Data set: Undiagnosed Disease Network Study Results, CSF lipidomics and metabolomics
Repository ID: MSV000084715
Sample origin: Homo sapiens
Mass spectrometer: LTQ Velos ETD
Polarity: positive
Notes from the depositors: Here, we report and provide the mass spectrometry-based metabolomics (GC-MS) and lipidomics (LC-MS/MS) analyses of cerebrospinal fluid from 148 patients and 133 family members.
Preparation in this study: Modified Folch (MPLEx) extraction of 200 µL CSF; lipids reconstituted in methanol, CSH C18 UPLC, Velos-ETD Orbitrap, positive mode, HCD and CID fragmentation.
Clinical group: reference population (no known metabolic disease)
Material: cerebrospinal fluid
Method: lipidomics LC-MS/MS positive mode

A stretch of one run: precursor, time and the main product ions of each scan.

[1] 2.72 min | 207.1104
121.1494 <67%>
127.0169 <18%>
131.1200 <83%>
132.1769 <34%>
133.1411 <29%>
145.0379 <24%>
147.0678 <47%>
161.1884 <90%>
164.2002 <100%>
165.2145 <86%>
177.1805 <22%>
179.0893 <23%>
188.0052 <32%>
190.2124 <20%>

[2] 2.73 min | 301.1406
138.1149 <11%>
171.0312 <11%>
172.1713 <100%>
197.1883 <12%>
199.1090 <26%>
219.1355 <46%>
226.1573 <12%>
241.2079 <31%>
243.1724 <29%>
245.0131 <14%>
265.1559 <23%>
269.1287 <23%>
283.2150 <78%>
284.1976 <21%>

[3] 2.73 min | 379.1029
128.9536 <81%>
176.0670 <65%>
188.8137 <27%>
195.0419 <63%>
197.2062 <26%>
208.8495 <24%>
233.1336 <25%>
253.0132 <47%>
284.9274 <24%>
304.1766 <30%>
319.1522 <41%>
319.1989 <46%>
321.0489 <100%>
362.8108 <24%>

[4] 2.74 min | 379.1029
253.0455 <7%>
291.2572 <8%>
297.1039 <21%>
304.2450 <11%>
311.0894 <9%>
318.1389 <12%>
319.2042 <30%>
321.0344 <100%>
333.0834 <7%>
334.9219 <17%>
336.2542 <11%>
347.1787 <17%>
361.2193 <32%>
362.3008 <13%>

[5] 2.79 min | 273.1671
132.0824 <9%>
133.1244 <35%>
171.1092 <13%>
185.1665 <12%>
186.1469 <28%>
209.1374 <16%>
213.1707 <15%>
227.1745 <18%>
230.2625 <16%>
238.2205 <11%>
241.0457 <27%>
245.0409 <61%>
255.1414 <100%>
256.1295 <15%>

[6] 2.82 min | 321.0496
126.9830 <94%>
131.1442 <2%>
147.0244 <13%>
159.0583 <31%>
165.0979 <4%>
177.1252 <5%>
195.0245 <100%>
261.0906 <3%>
275.1776 <6%>
289.1484 <2%>
303.2529 <10%>

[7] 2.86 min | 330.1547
145.1864 <36%>
186.0536 <100%>
196.9666 <16%>
229.0902 <19%>
255.2020 <31%>
256.1984 <18%>
258.1034 <16%>
270.0559 <42%>
286.1911 <27%>
293.1935 <16%>
295.2232 <15%>
311.1400 <37%>
312.1287 <96%>
313.2065 <78%>

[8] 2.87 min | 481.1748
151.0156 <2%>
165.0313 <3%>
181.0262 <24%>
189.0313 <14%>
195.0420 <18%>
245.0940 <35%>
313.1201 <4%>
369.0504 <11%>
369.1822 <4%>
425.1126 <100%>
481.1753 <26%>

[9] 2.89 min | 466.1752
337.0236 <23%>
393.0863 <100%>
449.1487 <6%>

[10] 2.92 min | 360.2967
116.1074 <7%>
192.0656 <20%>
193.0718 <39%>
193.1020 <8%>
210.1856 <22%>
216.1320 <77%>
217.1382 <52%>
227.1493 <10%>
227.2120 <73%>
228.1545 <10%>
248.1443 <6%>
270.2175 <13%>
289.1491 <7%>
290.1547 <100%>

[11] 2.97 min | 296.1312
88.1182 <9%>
163.1166 <3%>
181.1507 <6%>
209.0272 <9%>
219.1257 <2%>
222.1012 <2%>
260.2145 <3%>
268.1553 <2%>
277.2622 <7%>
278.2141 <30%>
279.2404 <13%>
281.0837 <100%>

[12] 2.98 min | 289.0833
112.9992 <49%>
131.0802 <3%>
147.0811 <31%>
159.0611 <100%>
177.0593 <22%>
246.1581 <9%>
271.1362 <6%>

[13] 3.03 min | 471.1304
208.2371 <9%>
345.1227 <10%>
381.2045 <11%>
410.8177 <27%>
412.1078 <11%>
413.2268 <20%>
423.3721 <7%>
428.1884 <19%>
435.1610 <16%>
438.2966 <10%>
439.3033 <25%>
452.5153 <19%>
453.3941 <100%>
454.3600 <36%>

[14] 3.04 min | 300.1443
195.1785 <4%>
201.1578 <5%>
210.0874 <22%>
211.2560 <12%>
224.1744 <8%>
228.2608 <5%>
240.2078 <6%>
241.1513 <20%>
246.1048 <5%>
264.2764 <15%>
268.2445 <12%>
272.1923 <10%>
282.1096 <100%>
283.1132 <38%>

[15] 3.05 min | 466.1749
337.0238 <21%>
393.0864 <100%>
449.1467 <8%>
466.1814 <2%>

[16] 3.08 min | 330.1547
145.0534 <18%>
186.1013 <95%>
207.1549 <23%>
258.1097 <23%>
267.2173 <14%>
269.1010 <15%>
270.1860 <64%>
287.3279 <18%>
294.1663 <12%>
298.1817 <18%>
302.1997 <12%>
311.2790 <48%>
312.1839 <100%>
313.1863 <69%>

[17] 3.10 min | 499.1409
189.0311 <10%>
198.9923 <10%>
213.0080 <29%>
245.0938 <13%>
331.0861 <8%>
387.0163 <27%>
387.1490 <3%>
443.0787 <100%>
499.1411 <13%>

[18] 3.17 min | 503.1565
208.1993 <66%>
388.2260 <29%>
443.3021 <19%>
445.2679 <60%>
446.0671 <19%>
447.0967 <86%>
459.1721 <22%>
460.1063 <18%>
467.2400 <32%>
471.2779 <32%>
484.5801 <18%>
485.3056 <100%>
486.2710 <41%>
494.1900 <32%>

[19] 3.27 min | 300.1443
183.1507 <9%>
198.0647 <11%>
203.2172 <7%>
226.2277 <7%>
240.1505 <11%>
241.2470 <14%>
253.1151 <7%>
254.2343 <11%>
257.2732 <11%>
264.1506 <19%>
265.0598 <12%>
268.1905 <40%>
282.1187 <100%>
283.2635 <42%>

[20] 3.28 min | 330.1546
145.0802 <25%>
186.0458 <92%>
207.1980 <12%>
256.2193 <22%>
258.1223 <22%>
269.2238 <15%>
270.1980 <40%>
271.2818 <12%>
287.2155 <15%>
294.1400 <16%>
298.2214 <13%>
311.3105 <45%>
312.1941 <100%>
313.2032 <60%>

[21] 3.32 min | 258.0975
148.1028 <20%>
159.0910 <12%>
183.2142 <11%>
198.9785 <12%>
200.1090 <13%>
201.2544 <11%>
215.1297 <32%>
216.1961 <14%>
223.1750 <12%>
226.2019 <70%>
229.1094 <27%>
230.2040 <14%>
240.1935 <85%>
241.0942 <100%>

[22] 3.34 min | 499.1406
189.0312 <21%>
198.9922 <17%>
213.0080 <8%>
245.0939 <29%>
331.0859 <2%>
387.0162 <30%>
443.0786 <100%>
499.1409 <9%>

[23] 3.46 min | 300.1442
168.1803 <11%>
199.7890 <10%>
225.1805 <21%>
237.2362 <13%>
240.0532 <19%>
243.1967 <10%>
254.2068 <16%>
257.2209 <13%>
264.1725 <50%>
268.3206 <33%>
281.0699 <14%>
282.1505 <100%>
283.2537 <94%>
290.1938 <10%>

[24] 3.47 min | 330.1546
186.1073 <100%>
255.1656 <15%>
256.2428 <13%>
258.2043 <31%>
268.3019 <31%>
270.2332 <60%>
271.1704 <16%>
284.2668 <15%>
287.1605 <40%>
295.0905 <13%>
298.2387 <23%>
311.2483 <28%>
312.2731 <76%>
313.1713 <83%>

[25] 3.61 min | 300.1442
100.1216 <16%>
200.2002 <15%>
237.1586 <15%>
238.0722 <12%>
240.1580 <14%>
241.0151 <14%>
244.1733 <16%>
258.0428 <13%>
263.0359 <11%>
268.2775 <9%>
272.0730 <27%>
277.1700 <9%>
282.2136 <78%>
283.2062 <100%>

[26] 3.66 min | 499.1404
189.0312 <34%>
198.9922 <26%>
213.0081 <2%>
245.0939 <41%>
387.0162 <37%>
443.0787 <100%>
499.1416 <7%>

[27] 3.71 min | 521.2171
135.0816 <12%>
211.2228 <22%>
237.2555 <32%>
357.2975 <12%>
448.3581 <12%>
460.9883 <38%>
461.8565 <11%>
463.0576 <23%>
465.2872 <15%>
477.2834 <13%>
485.1098 <16%>
502.7309 <11%>
503.4259 <67%>
504.3992 <100%>

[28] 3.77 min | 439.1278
165.0466 <2%>
179.0921 <2%>
194.9582 <67%>
283.0706 <6%>
313.0858 <100%>
382.9668 <31%>
421.0529 <2%>

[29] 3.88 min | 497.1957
181.0261 <21%>
195.0418 <60%>
196.0452 <27%>
197.0462 <22%>
313.1197 <16%>
314.1236 <25%>
315.1257 <20%>
369.1825 <17%>
370.1860 <44%>
371.1884 <48%>
439.1280 <11%>
440.1317 <64%>
441.1338 <100%>
497.1968 <79%>

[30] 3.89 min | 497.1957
195.0036 <4%>
369.2180 <3%>
370.1967 <9%>
371.1802 <6%>
439.2030 <22%>
440.1974 <100%>
441.0859 <83%>

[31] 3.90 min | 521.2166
227.2160 <20%>
237.2741 <29%>
312.2325 <22%>
445.2396 <14%>
461.0959 <37%>
463.1064 <29%>
474.1554 <17%>
477.0759 <20%>
482.7864 <14%>
485.1542 <55%>
489.5733 <13%>
503.3339 <100%>
504.2617 <70%>
512.4920 <27%>

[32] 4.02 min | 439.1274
165.0590 <4%>
179.0189 <2%>
195.0389 <75%>
283.0397 <7%>
313.0889 <100%>
383.0054 <34%>
409.0512 <2%>
421.2157 <2%>

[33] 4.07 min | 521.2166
191.2030 <18%>
219.1989 <17%>
237.2275 <20%>
293.1552 <17%>
313.3534 <22%>
332.9575 <17%>
461.2002 <55%>
463.0903 <37%>
477.0324 <22%>
478.0550 <28%>
485.0302 <32%>
489.2548 <23%>
503.0788 <100%>
504.3139 <76%>

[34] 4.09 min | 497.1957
181.0261 <26%>
195.0419 <71%>
196.0453 <32%>
197.0464 <23%>
313.1202 <18%>
314.1235 <33%>
315.1262 <18%>
369.1824 <18%>
370.1860 <61%>
371.1884 <51%>
439.1283 <17%>
440.1318 <84%>
441.1338 <100%>
497.1968 <75%>

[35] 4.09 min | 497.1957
195.0324 <4%>
196.0298 <2%>
369.1821 <2%>
370.1757 <11%>
371.1699 <7%>
439.3260 <25%>
440.2074 <100%>
441.0627 <80%>
441.7142 <2%>
497.1947 <3%>

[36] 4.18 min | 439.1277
165.0732 <3%>
178.9817 <3%>
194.9882 <60%>
283.0663 <7%>
313.0970 <100%>
383.0411 <31%>

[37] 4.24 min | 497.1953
181.0261 <25%>
195.0417 <78%>
196.0451 <38%>
197.0462 <24%>
313.1196 <16%>
314.1234 <32%>
315.1255 <20%>
369.1824 <20%>
370.1859 <58%>
371.1883 <46%>
439.1277 <19%>
440.1317 <91%>
441.1335 <100%>
497.1966 <80%>

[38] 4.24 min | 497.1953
195.0419 <4%>
369.1780 <2%>
370.1729 <10%>
371.1631 <6%>
439.3116 <25%>
440.2001 <100%>
441.0710 <83%>
497.1929 <2%>

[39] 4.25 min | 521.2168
139.0297 <13%>
265.1731 <14%>
303.2385 <24%>
378.4603 <13%>
453.4576 <12%>
461.0176 <88%>
463.2309 <37%>
468.0158 <19%>
484.9052 <19%>
503.1744 <100%>
504.4326 <41%>
507.8748 <33%>
509.3298 <23%>
512.5766 <47%>

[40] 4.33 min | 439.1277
165.1430 <3%>
194.9966 <69%>
283.0854 <9%>
313.1046 <100%>
313.7239 <4%>
383.0497 <31%>
409.1493 <3%>

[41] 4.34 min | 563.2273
165.0309 <3%>
181.0254 <2%>
195.0418 <43%>
245.0938 <2%>
313.1186 <5%>
369.1822 <16%>
439.1282 <78%>
495.1910 <100%>

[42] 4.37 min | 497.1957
181.0260 <25%>
195.0418 <77%>
196.0451 <34%>
197.0463 <24%>
313.1200 <17%>
314.1236 <33%>
315.1260 <19%>
369.1825 <19%>
370.1860 <54%>
371.1886 <50%>
439.1282 <16%>
440.1318 <86%>
441.1337 <100%>
497.1967 <81%>

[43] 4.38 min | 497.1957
195.0323 <3%>
369.1782 <2%>
370.2015 <10%>
371.1710 <5%>
439.3085 <25%>
440.2043 <100%>
441.0670 <70%>

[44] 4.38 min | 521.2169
360.2722 <50%>
400.1308 <63%>
439.1100 <100%>
466.0366 <55%>

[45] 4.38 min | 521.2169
121.0161 <18%>
143.1851 <16%>
237.2043 <52%>
241.2580 <15%>
313.3044 <16%>
365.0616 <16%>
458.5560 <19%>
463.4103 <22%>
465.1976 <31%>
478.3953 <20%>
491.0201 <45%>
502.0923 <19%>
503.3973 <100%>
504.4043 <78%>

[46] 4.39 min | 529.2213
127.0154 <83%>
129.0197 <18%>
189.0310 <20%>
197.0573 <16%>
227.0679 <79%>
228.0712 <45%>
229.0725 <49%>
241.0623 <17%>
245.0937 <38%>
246.0969 <27%>
247.0990 <23%>
401.2086 <25%>
402.2120 <25%>
403.2145 <100%>

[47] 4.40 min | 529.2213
126.9978 <6%>
197.0380 <3%>
227.0517 <43%>
228.0403 <24%>
229.0620 <19%>
372.2216 <2%>
373.2144 <3%>
401.2300 <29%>
402.2298 <62%>
403.1975 <100%>
472.2102 <4%>
473.1498 <6%>

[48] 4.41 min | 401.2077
188.9794 <27%>
241.0623 <5%>
245.0674 <100%>
301.0571 <6%>
345.1281 <6%>

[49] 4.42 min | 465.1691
387.1547 <3%>
407.1075 <21%>
408.1025 <100%>
409.0687 <96%>
433.0858 <4%>

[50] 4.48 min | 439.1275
165.0044 <3%>
179.1102 <2%>
195.0250 <88%>
259.1673 <3%>
283.0460 <8%>
313.1238 <100%>
383.0246 <38%>
439.1258 <25%>

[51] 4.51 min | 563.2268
165.0311 <5%>
181.0260 <3%>
195.0417 <71%>
245.0940 <6%>
283.1091 <2%>
313.1196 <8%>
369.1823 <17%>
383.0673 <4%>
439.1282 <100%>
495.1909 <85%>

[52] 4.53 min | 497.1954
181.0261 <24%>
195.0419 <80%>
196.0453 <41%>
197.0462 <28%>
313.1201 <19%>
314.1237 <31%>
315.1259 <19%>
369.1827 <18%>
370.1862 <58%>
371.1886 <46%>
439.1292 <16%>
440.1321 <88%>
441.1341 <100%>
497.1971 <78%>

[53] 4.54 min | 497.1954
195.0547 <4%>
369.2743 <3%>
370.1892 <8%>
371.1843 <5%>
439.1798 <22%>
440.1698 <100%>
441.0957 <73%>

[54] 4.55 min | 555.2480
255.0486 <5%>
429.2213 <9%>
495.2009 <38%>
496.1913 <100%>
497.1844 <78%>
497.7908 <4%>
527.2189 <2%>
537.2955 <3%>

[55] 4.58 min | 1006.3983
495.1535 <100%>
512.1470 <25%>
517.3672 <13%>
535.1700 <8%>
545.0455 <8%>
728.4418 <15%>
813.4321 <12%>
884.9427 <20%>
921.1984 <9%>
946.1747 <11%>
968.1658 <8%>
969.8442 <17%>
970.5127 <18%>
987.8954 <17%>

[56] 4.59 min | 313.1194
83.0499 <67%>
175.0998 <33%>
181.0512 <18%>
212.9840 <2%>
227.1052 <5%>
231.0745 <5%>
239.1365 <6%>
253.1883 <3%>
254.8339 <4%>
257.0298 <99%>
283.2338 <4%>
294.3549 <2%>
295.2863 <6%>
313.1240 <100%>

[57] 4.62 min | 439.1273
165.0599 <4%>
195.0644 <100%>
259.0833 <3%>
283.1186 <4%>
313.1240 <49%>
383.0209 <35%>
439.1247 <17%>

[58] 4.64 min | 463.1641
189.0791 <3%>
245.0951 <3%>
253.1075 <5%>
274.9885 <24%>
350.9889 <11%>
406.3827 <7%>
407.0882 <100%>

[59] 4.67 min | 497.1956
165.0311 <13%>
181.0260 <7%>
195.0418 <100%>
196.0452 <46%>
197.0462 <36%>
245.0938 <5%>
314.1233 <8%>
369.1826 <5%>
370.1860 <15%>
371.1885 <13%>
439.1284 <9%>
440.1318 <53%>
441.1337 <78%>
497.1967 <47%>

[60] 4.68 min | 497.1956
195.0083 <6%>
196.0243 <3%>
197.0184 <2%>
370.1638 <3%>
439.1922 <14%>
440.1670 <76%>
441.1023 <100%>

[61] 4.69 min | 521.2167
171.0992 <28%>
237.2465 <45%>
303.2539 <89%>
396.1294 <28%>
429.0784 <44%>
447.2756 <39%>
452.1970 <42%>
453.0828 <40%>
461.2948 <65%>
463.2019 <59%>
465.1966 <29%>
477.2557 <27%>
485.3968 <37%>
503.1598 <100%>

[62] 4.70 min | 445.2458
105.8814 <13%>
145.1036 <22%>
175.8791 <16%>
178.2237 <15%>
220.0736 <16%>
231.7960 <13%>
300.1462 <23%>
316.3841 <14%>
319.2032 <32%>
329.2498 <13%>
432.7238 <14%>
432.7499 <14%>
445.2465 <100%>

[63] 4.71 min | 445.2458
210.1844 <15%>
300.1313 <45%>
305.2831 <16%>
319.1115 <73%>
357.2252 <24%>
377.2150 <31%>
385.2527 <39%>
389.1212 <25%>
402.2730 <21%>
409.2702 <52%>
428.4608 <59%>
429.0920 <100%>
436.8803 <24%>
445.2498 <48%>

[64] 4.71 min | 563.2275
135.1189 <4%>
170.9801 <3%>
195.0417 <27%>
224.2110 <4%>
313.1173 <6%>
369.1830 <22%>
424.0657 <3%>
439.1279 <72%>
495.1906 <100%>
521.1229 <22%>
546.1228 <7%>

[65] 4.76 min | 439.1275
165.0988 <4%>
194.9911 <100%>
259.0924 <2%>
313.1199 <14%>
383.0775 <29%>

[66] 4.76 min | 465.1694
147.1170 <13%>
148.1204 <14%>
163.0155 <4%>
189.0312 <5%>
245.0941 <5%>
246.0972 <6%>
275.0082 <75%>
276.0116 <36%>
277.0126 <9%>
351.0403 <5%>
352.0430 <8%>
407.1019 <4%>
408.1058 <15%>
465.1702 <100%>

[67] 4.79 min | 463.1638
147.1078 <4%>
189.0339 <8%>
245.0933 <9%>
252.9796 <12%>
257.1602 <2%>
274.9866 <87%>
309.1887 <5%>
313.1065 <9%>
351.0657 <32%>
352.0722 <2%>
407.0678 <100%>
408.0069 <4%>

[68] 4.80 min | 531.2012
314.2535 <32%>
331.4108 <24%>
390.1428 <39%>
441.3792 <40%>
445.0407 <31%>
463.2046 <100%>
471.2089 <92%>
473.1910 <63%>
495.1492 <40%>
499.2238 <32%>
512.3463 <47%>
513.3834 <76%>
522.8089 <90%>
525.3179 <28%>

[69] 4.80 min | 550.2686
237.2253 <100%>
239.1794 <40%>
313.2816 <35%>
362.3176 <23%>
364.1638 <25%>
489.9307 <38%>
491.2247 <39%>
492.2260 <55%>
507.1357 <34%>
514.1631 <28%>
531.4933 <62%>
532.2407 <100%>
533.1304 <90%>
541.5353 <22%>

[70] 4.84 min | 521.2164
110.9322 <30%>
165.0776 <18%>
208.2591 <22%>
303.3312 <100%>
387.3331 <18%>
388.8485 <19%>
397.0915 <48%>
447.0553 <22%>
461.1356 <38%>
463.0840 <39%>
464.5116 <15%>
477.1729 <17%>
503.3427 <43%>
504.2057 <87%>

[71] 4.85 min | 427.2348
128.9657 <27%>
185.0408 <71%>
203.0804 <20%>
269.2374 <41%>
287.1969 <13%>
297.2614 <18%>
315.1945 <99%>
367.1222 <31%>
369.1170 <21%>
391.2499 <21%>
395.2835 <18%>
408.4049 <14%>
409.3028 <50%>
410.2850 <100%>

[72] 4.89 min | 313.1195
83.0562 <57%>
138.1242 <4%>
174.9883 <27%>
227.0708 <5%>
231.1202 <3%>
239.1720 <3%>
256.9966 <100%>
283.1707 <4%>
294.1985 <2%>
295.1271 <5%>

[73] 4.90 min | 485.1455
395.2508 <18%>
399.8715 <19%>
424.4218 <38%>
425.1734 <87%>
426.2209 <30%>
427.3056 <100%>
429.1725 <48%>
441.0965 <26%>
448.8423 <33%>
466.1465 <23%>
467.2668 <87%>
468.2587 <38%>
476.6518 <98%>
477.4469 <26%>

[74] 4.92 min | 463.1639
147.1168 <4%>
163.0153 <1%>
179.0467 <26%>
189.0310 <1%>
229.0987 <1%>
245.0940 <2%>
253.0612 <1%>
275.0078 <18%>
351.0398 <4%>
407.1352 <17%>
463.1631 <100%>

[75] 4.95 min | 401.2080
189.0245 <30%>
241.0736 <6%>
245.0605 <100%>
301.1314 <5%>
345.1728 <6%>
401.2037 <26%>

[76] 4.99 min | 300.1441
90.0998 <99%>
200.0977 <8%>
211.1589 <10%>
212.2095 <9%>
225.2559 <10%>
240.0601 <21%>
240.9478 <20%>
244.2291 <31%>
254.1724 <11%>
258.2357 <37%>
271.3373 <13%>
272.1095 <13%>
282.1740 <100%>
283.1916 <63%>

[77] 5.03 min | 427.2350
185.1341 <79%>
203.1291 <17%>
269.1502 <70%>
287.0887 <19%>
297.2429 <27%>
315.1612 <100%>
351.1905 <13%>
367.1055 <30%>
369.0916 <23%>
370.9225 <12%>
386.1044 <22%>
391.1926 <18%>
409.2587 <75%>
410.2471 <72%>

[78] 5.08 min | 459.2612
215.0334 <12%>
301.1562 <23%>
343.2991 <15%>
374.1748 <12%>
387.2025 <20%>
399.0869 <47%>
401.0885 <15%>
403.2568 <58%>
413.2095 <16%>
415.2694 <19%>
427.3509 <15%>
441.1223 <100%>
442.3251 <53%>
450.4398 <50%>

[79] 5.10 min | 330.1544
102.1215 <21%>
120.0510 <100%>
145.1893 <13%>
186.0429 <47%>
258.0900 <10%>
268.2785 <14%>
269.2785 <10%>
270.2054 <32%>
272.1708 <8%>
284.2694 <9%>
298.1562 <11%>
311.2073 <19%>
312.2412 <98%>
313.2039 <17%>

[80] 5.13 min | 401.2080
188.9741 <28%>
241.1135 <6%>
245.0399 <100%>
300.1586 <3%>
301.1404 <6%>
343.1353 <2%>
344.1049 <5%>
345.0920 <19%>
383.2646 <5%>

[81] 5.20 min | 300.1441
90.1171 <36%>
109.1003 <15%>
206.1886 <10%>
211.2071 <17%>
215.1431 <8%>
240.0332 <14%>
241.0365 <11%>
244.1981 <80%>
254.2398 <24%>
257.0220 <10%>
281.3312 <12%>
282.3251 <100%>
283.3011 <63%>
291.2670 <9%>

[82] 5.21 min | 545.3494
119.0264 <7%>
127.0157 <29%>
189.0320 <13%>
211.0008 <9%>
215.0238 <12%>
241.0629 <7%>
245.0340 <100%>
245.0936 <26%>
277.0378 <5%>
345.1369 <7%>
357.1462 <9%>
371.1622 <9%>
419.1742 <92%>
509.1913 <5%>

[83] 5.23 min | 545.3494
245.0950 <67%>
321.9435 <12%>
419.2183 <100%>
485.1783 <52%>
486.1905 <15%>
487.2820 <38%>
489.2494 <21%>
501.3053 <13%>
509.1559 <31%>
510.3336 <12%>
513.3005 <14%>
527.1441 <37%>
528.2129 <30%>
536.5374 <97%>

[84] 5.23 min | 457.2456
98.0960 <4%>
136.0427 <4%>
156.1381 <65%>
157.1418 <15%>
177.0313 <3%>
189.0307 <4%>
213.0078 <100%>
331.0864 <4%>
372.1643 <2%>
401.0311 <8%>

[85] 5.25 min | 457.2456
156.0978 <100%>
157.1297 <18%>
212.9764 <52%>
372.2125 <6%>
396.6529 <13%>
397.3403 <19%>
398.3163 <9%>
399.2305 <16%>
401.0037 <32%>
413.1284 <9%>
421.0886 <10%>
438.4081 <8%>
439.2673 <22%>
440.2781 <9%>

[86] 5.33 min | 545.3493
189.1843 <5%>
214.9831 <4%>
244.9279 <45%>
357.1643 <5%>
419.0891 <100%>
429.2216 <4%>
477.8718 <4%>
485.2053 <10%>
486.9953 <12%>
489.0856 <42%>
510.0820 <4%>
527.4420 <8%>
528.3531 <4%>
536.2336 <7%>

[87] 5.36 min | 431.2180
189.0294 <5%>
245.0761 <97%>
301.1090 <69%>
313.1614 <15%>
375.1129 <100%>
375.7489 <3%>
413.2320 <3%>

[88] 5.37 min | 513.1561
177.0313 <5%>
189.0312 <4%>
213.0080 <100%>
245.0940 <6%>
401.0318 <13%>
457.0943 <66%>
513.1570 <9%>

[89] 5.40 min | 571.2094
385.2359 <19%>
487.2650 <8%>
503.1613 <39%>
511.0836 <18%>
511.9865 <12%>
513.1589 <53%>
514.1456 <14%>
515.2182 <22%>
533.3226 <5%>
535.1568 <13%>
539.2071 <6%>
552.3044 <13%>
553.3379 <100%>
554.4048 <39%>

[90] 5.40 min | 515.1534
177.0313 <5%>
189.0313 <4%>
213.0081 <9%>
214.0116 <4%>
215.0050 <100%>
245.0940 <5%>
403.0292 <14%>
458.0977 <4%>
459.0920 <74%>
515.1548 <10%>

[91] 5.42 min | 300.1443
90.1228 <26%>
111.1184 <5%>
119.1284 <5%>
171.1107 <9%>
177.1856 <7%>
210.0856 <6%>
228.2520 <13%>
241.0480 <22%>
243.2398 <10%>
254.1750 <18%>
256.2809 <10%>
258.8715 <6%>
282.2177 <100%>
283.2766 <92%>
